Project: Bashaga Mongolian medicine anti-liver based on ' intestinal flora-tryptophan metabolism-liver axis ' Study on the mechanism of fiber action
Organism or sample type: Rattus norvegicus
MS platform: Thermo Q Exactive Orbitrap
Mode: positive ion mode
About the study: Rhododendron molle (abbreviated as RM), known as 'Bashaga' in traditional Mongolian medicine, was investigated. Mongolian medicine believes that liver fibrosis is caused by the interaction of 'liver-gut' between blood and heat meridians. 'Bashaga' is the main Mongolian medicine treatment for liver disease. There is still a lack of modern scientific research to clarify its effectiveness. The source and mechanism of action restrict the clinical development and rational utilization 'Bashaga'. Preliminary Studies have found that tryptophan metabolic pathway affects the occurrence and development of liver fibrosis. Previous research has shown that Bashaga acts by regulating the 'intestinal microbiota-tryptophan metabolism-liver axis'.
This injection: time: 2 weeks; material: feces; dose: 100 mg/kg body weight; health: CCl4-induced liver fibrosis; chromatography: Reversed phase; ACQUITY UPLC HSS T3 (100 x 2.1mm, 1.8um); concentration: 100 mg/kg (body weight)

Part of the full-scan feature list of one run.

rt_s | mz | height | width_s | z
570 | 331.2627 | 1.5e6 | 9 | -
570 | 512.3790 | 1.4e6 | 11 | 1
570 | 313.2522 | 1.3e6 | 9 | -
570 | 219.1742 | 1.3e6 | 11 | -
570 | 347.2942 | 1.3e6 | 11 | 1
570 | 217.1950 | 1.1e6 | 11 | -
570 | 327.2677 | 1.0e6 | 9 | -
570 | 585.4714 | 7.9e5 | 6 | -
570 | 567.4614 | 7.7e5 | 6 | -
570 | 233.1898 | 6.0e5 | 11 | -
570 | 551.3943 | 5.9e5 | 9 | -
570 | 499.3760 | 5.9e5 | 37 | -
570 | 501.3556 | 5.5e5 | 9 | -
570 | 145.1012 | 4.3e5 | 13 | -
570 | 228.2322 | 3.9e5 | 13 | -
570 | 484.4722 | 3.8e5 | 11 | -
570 | 490.3606 | 3.7e5 | 9 | -
570 | 243.2106 | 2.7e5 | 24 | -
570 | 229.1949 | 2.2e5 | 11 | -
570 | 507.2311 | 1.7e5 | 35 | -
570 | 105.0703 | 1.7e5 | 13 | -
572 | 424.3648 | 1.1e6 | 19 | -
572 | 353.2683 | 1.0e6 | 11 | -
572 | 412.2575 | 9.9e5 | 9 | -
572 | 529.3817 | 8.3e5 | 9 | 2
572 | 165.0911 | 6.7e5 | 13 | -
572 | 261.2212 | 3.0e5 | 19 | -
572 | 495.3443 | 2.7e5 | 22 | -
572 | 295.2631 | 2.6e5 | 26 | -
572 | 465.2972 | 2.4e5 | 19 | -
572 | 559.3959 | 2.2e5 | 13 | -
572 | 373.2735 | 2.1e5 | 11 | -
572 | 417.2438 | 1.9e5 | 15 | -
572 | 200.2207 | 1.8e5 | 52 | -
572 | 483.3084 | 1.7e5 | 19 | -
574 | 507.3684 | 1.1e6 | 11 | 2
574 | 415.3548 | 5.2e5 | 11 | -
574 | 473.3083 | 3.7e5 | 15 | -
574 | 869.5609 | 1.8e5 | 17 | 2
576 | 485.3561 | 1.9e6 | 11 | 2
576 | 468.3529 | 1.7e6 | 11 | 1
576 | 487.8331 | 6.6e5 | 9 | -
576 | 403.2838 | 4.7e5 | 9 | -
576 | 127.0391 | 4.1e5 | 9 | -
576 | 473.3259 | 3.5e5 | 11 | -
576 | 424.2582 | 2.9e5 | 13 | -
576 | 130.1551 | 2.6e5 | 13 | -
576 | 359.2015 | 2.4e5 | 15 | -
578 | 309.2421 | 1.9e6 | 9 | -
578 | 277.2160 | 1.6e6 | 11 | 1
578 | 310.2737 | 1.3e6 | 11 | 1
578 | 433.3675 | 9.8e5 | 9 | -
578 | 593.3322 | 5.5e5 | 9 | -
578 | 494.3683 | 3.8e5 | 9 | -
578 | 476.8421 | 3.4e5 | 9 | -
578 | 803.5218 | 3.2e5 | 28 | 2
578 | 282.2789 | 2.4e5 | 13 | -
578 | 315.2893 | 2.4e5 | 22 | -
578 | 850.0257 | 1.9e5 | 13 | -
578 | 354.9316 | 1.6e5 | 20 | -
580 | 245.2261 | 2.3e6 | 11 | -
580 | 463.3422 | 2.2e6 | 9 | 2
580 | 396.2041 | 1.9e6 | 9 | -
580 | 359.2941 | 1.6e6 | 9 | -
580 | 465.8203 | 8.9e5 | 9 | 2
580 | 343.2215 | 8.1e5 | 6 | -
580 | 429.2821 | 7.1e5 | 9 | -
580 | 454.8291 | 6.7e5 | 9 | -
580 | 309.2785 | 4.6e5 | 13 | -
580 | 519.4043 | 3.7e5 | 22 | -
580 | 111.1171 | 3.1e5 | 13 | -
580 | 825.5347 | 2.9e5 | 17 | 2
580 | 432.2666 | 2.3e5 | 32 | -
580 | 179.1795 | 2.2e5 | 24 | -
580 | 273.2575 | 1.9e5 | 35 | -
580 | 291.2316 | 1.8e5 | 20 | -
583 | 441.3291 | 2.3e6 | 6 | 2
583 | 308.2581 | 1.5e6 | 6 | -
583 | 399.3255 | 1.5e6 | 17 | 1
583 | 443.8070 | 1.2e6 | 11 | 2
583 | 471.3467 | 1.1e6 | 9 | -
583 | 432.8162 | 9.1e5 | 9 | 2
583 | 200.2275 | 7.7e5 | 59 | -
583 | 864.6243 | 7.4e5 | 9 | 1
583 | 457.3666 | 6.1e5 | 17 | 1
583 | 781.5092 | 3.4e5 | 17 | 2
583 | 759.4967 | 3.3e5 | 15 | 2
583 | 597.4120 | 3.3e5 | 11 | -
583 | 424.3035 | 2.2e5 | 15 | -
583 | 151.1481 | 2.0e5 | 9 | -
583 | 716.4416 | 1.8e5 | 30 | -
583 | 806.0003 | 1.6e5 | 13 | 2
585 | 820.5979 | 2.1e6 | 11 | 1
585 | 380.3004 | 2.0e6 | 11 | 1
585 | 411.3256 | 2.0e6 | 9 | 1
585 | 344.3157 | 1.4e6 | 13 | -
585 | 421.7940 | 9.0e5 | 9 | 2
585 | 417.3362 | 9.0e5 | 9 | -
585 | 385.2557 | 8.2e5 | 9 | -
585 | 255.0836 | 7.4e5 | 7 | -
